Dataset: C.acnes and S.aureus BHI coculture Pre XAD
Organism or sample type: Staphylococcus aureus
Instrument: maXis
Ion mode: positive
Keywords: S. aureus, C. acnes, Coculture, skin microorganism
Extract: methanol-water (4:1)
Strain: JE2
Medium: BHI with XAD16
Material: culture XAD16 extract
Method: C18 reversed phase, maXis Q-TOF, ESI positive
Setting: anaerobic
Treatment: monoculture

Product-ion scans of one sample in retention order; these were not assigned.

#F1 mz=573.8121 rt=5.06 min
(120.0813,5)
(171.1492,54)
(172.1522,5)
(195.1116,4)
(197.1293,4)
(199.1063,6)
(199.1429,25)
(215.1390,14)
(217.1335,12)
(227.1026,15)
(229.1546,6)
(245.1277,10)
(326.1711,5)
(342.1827,7)
(344.1813,19)
(345.1814,5)
(366.1646,5)
(425.2092,12)
(425.7100,4)
(426.2163,30)
(426.7173,16)
(427.2179,4)
(455.2660,8)
(472.2935,5)
(474.7413,100)
(475.2444,48)
(475.7435,16)
(476.2435,4)
(486.2703,7)

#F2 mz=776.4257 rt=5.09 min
(230.1133,13)
(245.1129,100)
(246.1164,13)
(296.1971,7)
(331.1605,11)
(395.2646,6)
(455.2654,6)
(496.3119,5)
(583.3228,28)
(584.3254,10)
(608.3396,4)
(626.3477,10)
(627.3521,4)
(707.4055,14)
(708.4073,6)
(725.4160,30)
(726.4201,12)

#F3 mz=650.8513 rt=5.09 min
(155.0832,6)
(173.1278,12)
(183.1488,8)
(201.1237,23)
(211.1439,5)
(213.0863,8)
(217.1327,6)
(229.1535,11)
(230.1129,100)
(231.1161,12)
(244.1286,8)
(245.1263,7)
(252.1356,4)
(300.1904,21)
(337.2217,18)
(365.2163,17)
(594.3218,10)
(609.3387,9)

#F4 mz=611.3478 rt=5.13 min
(169.1333,7)
(197.1277,14)
(245.1127,100)
(246.1157,12)
(296.1962,18)
(342.1804,11)
(355.1597,5)
(395.2634,9)
(427.2687,4)
(455.2646,10)
(472.2895,4)
(492.3151,6)
(583.3223,16)
(584.3257,7)

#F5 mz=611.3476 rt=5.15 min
(169.1332,7)
(197.1278,15)
(229.1546,6)
(245.1128,100)
(246.1161,12)
(296.1952,19)
(342.1807,10)
(355.1594,4)
(395.2640,9)
(455.2635,10)
(492.3164,6)
(583.3228,16)
(584.3255,5)

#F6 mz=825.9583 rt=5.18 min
(197.1283,5)
(199.1074,6)
(227.1026,22)
(229.1165,5)
(230.1136,13)
(247.1281,5)
(296.1958,11)
(331.1607,12)
(344.1808,100)
(345.1844,19)
(395.2646,11)
(397.2448,5)
(430.2282,7)
(455.2629,6)
(472.2414,6)
(496.3130,8)
(527.2830,5)
(583.3232,34)
(584.3252,12)
(608.3402,7)
(626.3483,18)
(627.3531,7)
(697.4232,5)
(707.4075,26)
(708.4062,12)
(725.4184,66)
(726.4213,25)
(727.4235,6)

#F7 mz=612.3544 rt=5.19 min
(120.0800,10)
(169.1324,10)
(171.1490,49)
(195.1123,6)
(197.1279,19)
(199.1072,29)
(199.1434,100)
(200.1460,14)
(217.1330,8)
(227.1027,55)
(228.1051,8)
(229.1182,16)
(229.1544,12)
(245.1138,87)
(246.1167,14)
(247.1274,11)
(296.1957,19)
(298.2135,17)
(326.1702,10)
(342.1802,29)
(343.1827,8)
(344.1814,79)
(345.1846,15)
(355.1600,6)
(358.2119,8)
(395.2673,11)
(427.2695,13)
(455.2656,33)
(456.2705,9)
(472.2914,16)
(473.2945,7)
(486.2710,13)
(492.3165,7)
(555.3276,13)
(583.3239,70)
(584.3257,25)

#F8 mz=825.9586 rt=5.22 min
(199.1069,4)
(227.1021,21)
(229.1169,4)
(230.1129,14)
(244.1280,6)
(247.1275,4)
(296.1972,10)
(331.1595,12)
(344.1805,100)
(345.1841,16)
(395.2655,10)
(397.2444,5)
(430.2290,5)
(455.2605,5)
(472.2362,7)
(496.3108,7)
(527.2828,6)
(583.3225,29)
(584.3245,11)
(608.3403,7)
(624.3691,4)
(626.3483,16)
(627.3526,5)
(682.3906,4)
(697.4227,4)
(707.4063,23)
(708.4057,11)
(725.4164,59)
(726.4207,24)
(727.4234,5)

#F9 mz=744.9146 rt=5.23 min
(169.1334,35)
(197.1281,11)
(229.1544,100)
(230.1575,13)
(310.2120,4)
(338.1346,28)
(339.1375,6)
(367.2330,4)
(409.2077,39)
(410.2107,8)
(437.2023,67)
(438.2058,17)
(522.2919,5)
(526.8160,7)
(527.3178,4)
(530.2969,5)
(550.2858,22)
(551.2895,7)
(607.3075,11)
(624.8757,15)
(625.3766,13)
(686.3969,11)
(687.4015,5)

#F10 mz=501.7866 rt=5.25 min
(120.0818,7)
(127.0852,5)
(136.0760,31)
(155.0823,21)
(183.1492,8)
(185.1647,51)
(186.1681,7)
(197.1293,4)
(211.1451,4)
(213.1590,22)
(214.1606,5)
(215.1412,5)
(217.1327,36)
(218.1364,5)
(229.1541,100)
(230.1561,12)
(233.1290,9)
(244.1292,4)
(245.1279,42)
(246.1290,5)
(252.1325,6)
(261.1215,14)
(268.1659,5)
(286.1770,23)
(302.1484,5)
(337.2218,5)
(376.2239,4)
(383.2275,36)
(384.2298,5)
(399.2015,13)
(400.1965,4)
(408.1926,5)

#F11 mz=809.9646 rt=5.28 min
(263.1388,16)
(360.1916,100)
(361.1947,21)
(459.2604,4)

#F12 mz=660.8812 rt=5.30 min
(169.1328,12)
(183.1487,4)
(197.1282,24)
(199.1078,20)
(217.1323,5)
(227.1022,44)
(228.1077,5)
(229.1182,12)
(229.1550,5)
(242.1487,5)
(245.1130,36)
(247.1282,9)
(296.1961,31)
(297.1994,5)
(326.1687,7)
(342.1806,16)
(344.1804,100)
(345.1853,16)
(367.2679,6)
(395.2641,17)
(427.2707,6)
(454.2296,6)
(455.2641,19)
(456.2678,7)
(472.2888,7)
(486.2698,5)
(492.3181,7)
(555.3270,5)
(583.3226,33)
(584.3260,12)

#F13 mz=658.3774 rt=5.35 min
(120.0806,4)
(169.1312,4)
(183.1488,5)
(197.1264,6)
(211.1432,6)
(217.1322,5)
(227.1001,5)
(245.1127,100)
(246.1162,13)
(296.1948,4)
(308.1959,5)
(314.1864,5)
(342.1786,17)
(343.1834,4)
(344.1801,7)
(427.2690,7)
(455.2646,15)
(456.2656,5)
(472.2914,8)
(486.2704,6)
(555.3248,6)
(583.3217,32)
(584.3243,12)
(638.3484,6)
(650.3862,4)
(655.3856,7)
(656.3931,6)

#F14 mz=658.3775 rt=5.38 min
(120.0806,5)
(169.1339,5)
(183.1490,7)
(197.1292,4)
(209.0916,4)
(211.1436,6)
(217.1343,6)
(227.1014,6)
(229.1532,5)
(245.1133,100)
(246.1166,12)
(296.1977,4)
(308.1957,4)
(332.1445,11)
(342.1803,20)
(344.1783,6)
(355.1617,4)
(358.2118,5)
(427.2687,9)
(455.2624,14)
(456.2658,5)
(472.2911,9)
(486.2720,5)
(555.3279,6)
(583.3220,30)
(584.3243,10)
(638.3518,8)
(650.3873,4)
(655.3860,12)
(656.3922,6)

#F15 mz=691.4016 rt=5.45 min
(169.1327,7)
(183.1499,9)
(197.1260,8)
(199.1070,27)
(211.1437,13)
(215.1372,26)
(217.1338,8)
(227.1009,39)
(228.1046,7)
(229.1161,13)
(229.1538,9)
(244.1274,8)
(245.1260,15)
(247.1286,8)
(272.1599,18)
(308.1925,8)
(326.1689,10)
(342.1798,26)
(344.1799,100)
(345.1837,18)
(358.2089,8)
(393.2450,10)
(424.7448,9)
(427.2682,11)
(455.2628,30)
(456.2708,8)
(472.2895,13)
(478.2630,17)
(486.2663,12)
(555.3275,9)
(583.3207,75)
(584.3232,31)
(585.3253,7)
(638.3484,12)
(650.3862,8)
(682.3919,7)

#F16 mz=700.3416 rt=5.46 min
(167.0792,4)
(183.1478,8)
(211.1434,7)
(212.1020,23)
(215.1020,5)
(229.1536,100)
(230.1575,11)
(243.0963,13)
(245.1145,4)
(314.1355,15)
(344.1791,6)
(440.2486,30)
(441.2542,7)
(480.2071,4)
(498.2107,5)
(516.2048,5)
(534.2173,17)
(535.2208,6)
(647.3022,5)

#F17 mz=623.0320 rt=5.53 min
(289.9435,7)
(291.9388,4)
(329.9564,5)
(331.9523,11)
(351.9584,8)
(353.9545,4)
(393.9683,22)
(395.9676,4)
(413.9752,13)
(415.9726,13)
(455.9865,17)
(457.9790,6)
(475.9944,20)
(477.9881,36)
(540.0047,98)
(541.0063,12)
(558.0148,29)
(623.0312,100)

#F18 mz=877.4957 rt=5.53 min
(200.1393,29)
(204.0862,8)
(215.1390,5)
(227.1013,7)
(228.1337,15)
(229.1546,7)
(230.1174,6)
(244.1277,6)
(245.1133,35)
(274.0922,10)
(292.1000,6)
(325.1901,6)
(342.1808,9)
(344.1823,19)
(358.1950,4)
(376.2265,6)
(455.2652,6)
(473.2757,100)
(474.2802,33)
(475.2790,11)
(495.2581,6)
(572.3469,6)
(583.3240,15)
(584.3265,4)
(638.3530,6)
(763.9356,23)
(764.4373,21)
(764.9425,8)
(765.4274,4)
(827.4285,5)
(875.5183,11)
(877.5046,6)

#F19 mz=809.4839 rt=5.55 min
(342.1803,6)
(376.2222,5)
(473.2747,100)
(474.2781,25)
(475.2820,4)
(572.3427,5)

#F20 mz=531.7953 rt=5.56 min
(169.1344,10)
(183.1124,16)
(183.1471,8)
(197.1305,9)
(211.1057,4)
(211.1428,6)
(215.1385,100)
(216.1413,13)
(229.1553,23)
(230.1146,6)
(272.1609,14)
(275.1747,6)
(294.1804,5)
(308.1974,9)
(312.1928,4)
(391.2353,9)
(409.2442,10)

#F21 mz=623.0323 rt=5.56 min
(229.1537,5)
(244.1288,4)
(289.9441,6)
(331.9534,11)
(333.9474,5)
(351.9602,8)
(393.9687,20)
(395.9662,5)
(413.9767,16)
(415.9701,14)
(455.9869,17)
(457.9834,5)
(475.9942,20)
(477.9892,38)
(478.9848,4)
(540.0057,100)
(541.0097,13)
(558.0154,34)
(623.0310,99)

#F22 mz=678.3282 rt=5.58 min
(167.0818,7)
(185.0905,5)
(199.0707,17)
(212.1013,16)
(229.1538,100)
(230.1577,13)
(242.1110,5)
(244.1287,8)
(270.1085,9)
(314.1489,5)
(440.2486,21)
(441.2519,6)
(454.1922,4)
(516.2065,5)
(534.2173,22)
(535.2195,7)
(619.3096,4)
(647.3024,13)
(648.3022,5)

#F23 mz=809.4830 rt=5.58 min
(245.1266,5)
(342.1821,7)
(376.2217,8)
(473.2769,100)
(474.2789,24)
(572.3444,4)

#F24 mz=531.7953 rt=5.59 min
(126.0923,4)
(155.0822,7)
(169.1340,8)
(183.1124,13)
(183.1475,9)
(197.1280,6)
(211.1106,5)
(211.1441,8)
(215.1381,100)
(216.1413,11)
(229.1536,34)
(230.1107,9)
(272.1594,11)
(275.1743,10)
(308.1965,7)
(312.1881,5)
(316.1865,6)
(391.2316,7)
(409.2441,12)
(426.2671,7)
(519.2978,6)

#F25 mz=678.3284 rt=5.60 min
(157.0977,6)
(167.0829,7)
(183.1488,4)
(185.0936,6)
(199.0710,28)
(212.1022,17)
(229.1545,100)
(230.1137,6)
(230.1558,11)
(242.1111,5)
(244.1282,19)
(245.1286,8)
(246.1341,5)
(270.1085,10)
(314.1464,7)
(341.1793,6)
(343.1967,6)
(440.2485,24)
(441.2507,6)
(516.2108,6)
(534.2169,23)
(535.2235,6)
(583.2516,5)
(619.3107,4)
(647.3041,14)

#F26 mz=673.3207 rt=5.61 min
(147.0771,17)
(226.1161,5)
(227.1022,8)
(244.1288,100)
(245.1320,11)
(267.1345,23)
(268.1346,5)

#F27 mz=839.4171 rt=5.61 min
(155.0783,10)
(169.1340,6)
(197.1277,5)
(199.1055,7)
(212.1017,8)
(213.1577,9)
(215.1405,9)
(217.1321,6)
(226.1178,7)
(227.1007,13)
(229.1535,17)
(244.1287,8)
(245.1124,33)
(247.1250,8)
(256.1287,15)
(284.1237,100)
(285.1274,15)
(340.1596,8)
(342.1811,8)
(344.1825,17)
(369.2122,22)
(383.2263,7)
(397.2089,65)
(398.2127,15)
(440.2485,5)
(455.2631,6)
(468.2822,9)
(472.2981,5)
(480.2042,11)
(496.2759,33)
(497.2801,6)
(555.3241,5)
(583.3219,20)
(593.2999,6)
(643.3294,71)
(644.3293,16)

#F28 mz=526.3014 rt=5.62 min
(144.0828,12)
(155.0828,16)
(171.0901,26)
(181.0978,19)
(183.1478,14)
(187.1068,23)
(197.1263,20)
(197.1642,20)
(205.0996,11)
(211.1450,16)
(215.0808,13)
(215.1390,100)
(217.1301,12)
(227.1537,70)
(228.1599,23)
(229.1539,87)
(230.1595,17)
(231.1147,10)
(236.1376,12)
(245.1161,38)
(246.1120,16)
(255.1376,11)
(267.1457,17)
(272.1603,19)
(284.1768,23)
(298.1383,12)
(312.1701,63)
(313.1725,12)
(316.1290,13)
(342.1781,25)
(349.2206,12)
(395.2262,58)
(396.2332,13)
(413.2187,46)
(522.3064,12)
(526.3033,28)

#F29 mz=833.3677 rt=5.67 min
(136.0750,13)
(157.0952,4)
(185.0928,8)
(197.1281,6)
(225.1230,8)
(229.1542,7)
(242.1127,4)
(260.1229,100)
(261.1265,12)
(326.2060,6)
(340.1487,34)
(341.1539,6)
(383.1908,19)
(411.1860,40)
(412.1897,9)
(423.1902,8)
(574.2529,7)

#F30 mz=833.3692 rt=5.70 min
(136.0736,14)
(163.0713,5)
(183.1481,4)
(185.0920,8)
(197.1275,6)
(215.1377,5)
(225.1220,5)
(229.1543,18)
(244.1245,7)
(245.1149,6)
(260.1222,100)
(261.1252,14)
(326.2044,11)
(340.1504,34)
(341.1446,8)
(360.1882,7)
(383.1889,17)
(384.1908,4)
(411.1852,53)
(412.1857,11)
(423.1815,10)
(546.2478,8)
(574.2484,7)

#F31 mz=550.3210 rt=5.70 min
(120.0819,13)
(144.1012,13)
(166.0868,5)
(181.0982,11)
(183.1495,14)
(199.1073,4)
(209.0923,7)
(211.1446,5)
(217.1324,9)
(226.1157,13)
(229.1547,100)
(230.1120,4)
(230.1563,12)
(243.1689,5)
(245.1168,14)
(342.1818,12)
(427.2668,5)

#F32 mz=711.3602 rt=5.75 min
(195.1119,7)
(212.1398,7)
(217.0820,5)
(217.1320,5)
(226.1169,8)
(229.1551,7)
(234.1091,4)
(244.1279,4)
(245.1282,5)
(268.1670,5)
(278.1473,7)
(294.1811,5)
(295.1752,6)
(296.1616,5)
(314.1353,7)
(323.1706,18)
(331.1604,28)
(391.2351,6)
(411.1847,5)
(419.2296,5)
(428.2137,100)
(429.2181,19)
(430.2206,5)
(526.2723,9)
(575.2775,5)
(599.3205,14)
(600.3236,5)
(617.3284,5)
(645.3391,5)
(673.3344,17)
(674.3416,5)
(698.3870,12)
(699.3860,6)

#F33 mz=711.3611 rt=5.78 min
(195.1121,5)
(209.0934,5)
(212.1399,8)
(226.1172,10)
(229.1541,11)
(268.1665,4)
(278.1494,10)
(294.1789,5)
(295.1761,4)
(296.1604,8)
(314.1360,5)
(323.1714,18)
(331.1606,24)
(332.1605,4)
(391.2314,8)
(395.2285,6)
(410.2009,4)
(411.1894,7)
(419.2293,5)
(428.2126,100)
(429.2162,21)
(440.2502,5)
(526.2678,7)
(527.2726,4)
(575.2812,5)
(599.3150,13)
(600.3192,5)
(617.3290,8)
(618.3322,4)
(673.3347,22)
(674.3370,7)
(698.3871,14)
(699.3856,6)
(709.3188,4)

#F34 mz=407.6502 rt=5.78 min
(102.0536,9)
(107.0507,8)
(116.0711,11)
(120.0796,17)
(136.0760,9)
(141.1050,8)
(146.0989,8)
(147.0439,9)
(169.1314,8)
(177.1067,9)
(183.1086,8)
(183.1503,10)
(185.0911,11)
(197.1286,100)
(203.1037,8)
(204.1393,12)
(224.1396,11)
(225.0895,8)
(225.1221,15)
(227.1760,11)
(232.1167,9)
(247.0914,13)
(252.0883,8)
(261.1608,14)
(293.1513,12)
(307.1639,13)
(334.1345,9)
(342.1325,15)
(346.2100,9)
(351.1595,9)
(354.1028,8)
(358.0741,8)
(361.1255,11)
(364.1328,40)
(401.1439,8)
(404.1129,9)

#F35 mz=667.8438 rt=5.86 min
(126.0559,4)
(147.0782,9)
(183.1488,5)
(209.0913,6)
(211.1420,5)
(227.1019,4)
(229.1557,8)
(244.1292,60)
(245.1307,12)
(268.1661,5)
(278.1493,9)
(294.1827,7)
(296.1614,8)
(341.1814,100)
(342.1843,20)
(377.2174,5)
(391.2295,9)
(395.2267,6)
(419.2303,5)
(473.2781,4)
(488.2567,5)
(526.2673,11)
(599.3171,14)
(600.3190,5)
(617.3309,6)
(665.3264,16)
(666.3286,8)

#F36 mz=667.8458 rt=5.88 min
(120.0810,5)
(147.0787,8)
(209.0915,5)
(226.1180,4)
(229.1576,9)
(230.1136,5)
(244.1291,69)
(245.1302,17)
(278.1508,10)
(296.1586,9)
(341.1808,100)
(342.1849,18)
(377.2113,6)
(391.2295,6)
(395.2327,4)
(419.2282,6)
(488.2505,7)
(526.2722,14)
(599.3175,11)
(665.3286,7)
(666.3339,7)

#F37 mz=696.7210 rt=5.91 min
(169.1351,5)
(195.1128,6)
(197.1640,4)
(201.1230,17)
(212.1021,5)
(215.1364,5)
(217.1191,18)
(229.1535,20)
(230.1099,6)
(244.1332,7)
(245.1127,100)
(246.1134,14)
(267.1313,8)
(302.1714,5)
(342.1817,14)
(343.1772,6)
(355.1577,5)
(380.2182,6)
(455.2679,18)
(472.2917,8)
(473.2720,11)
(486.2639,4)
(537.3016,4)
(583.3231,21)
(584.3303,7)
(638.3430,6)

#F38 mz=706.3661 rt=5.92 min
(136.0760,6)
(213.0865,8)
(217.1346,5)
(230.1128,100)
(231.1165,11)
(245.1273,5)
(312.1543,10)
(337.2237,20)
(365.2170,23)
(383.2279,25)
(384.2305,4)
(399.2050,4)
(411.2227,40)
(412.2266,9)
(574.2855,8)
(594.3253,18)
(595.3268,5)
(609.3411,14)
(610.3422,5)

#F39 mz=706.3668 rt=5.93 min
(183.1478,6)
(213.0862,10)
(217.1325,6)
(230.1131,100)
(231.1165,11)
(294.1437,4)
(312.1547,12)
(337.2227,22)
(338.2256,5)
(365.2177,25)
(366.2217,5)
(383.2282,25)
(384.2313,6)
(399.2004,4)
(411.2227,38)
(412.2247,8)
(574.2863,9)
(581.3418,5)
(594.3250,17)
(595.3206,5)
(609.3411,15)
(610.3450,5)

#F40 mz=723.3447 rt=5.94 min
(183.1502,4)
(212.1025,18)
(213.1073,4)
(229.1541,100)
(230.1575,12)
(244.1279,4)
(280.2033,7)
(289.1017,17)
(343.1953,4)
(360.1388,16)
(423.2244,4)
(439.2897,19)
(440.2500,28)
(440.2870,9)
(441.2465,6)
(516.2117,5)
(534.2197,13)
(535.2173,4)
(647.3044,7)
(720.3583,5)
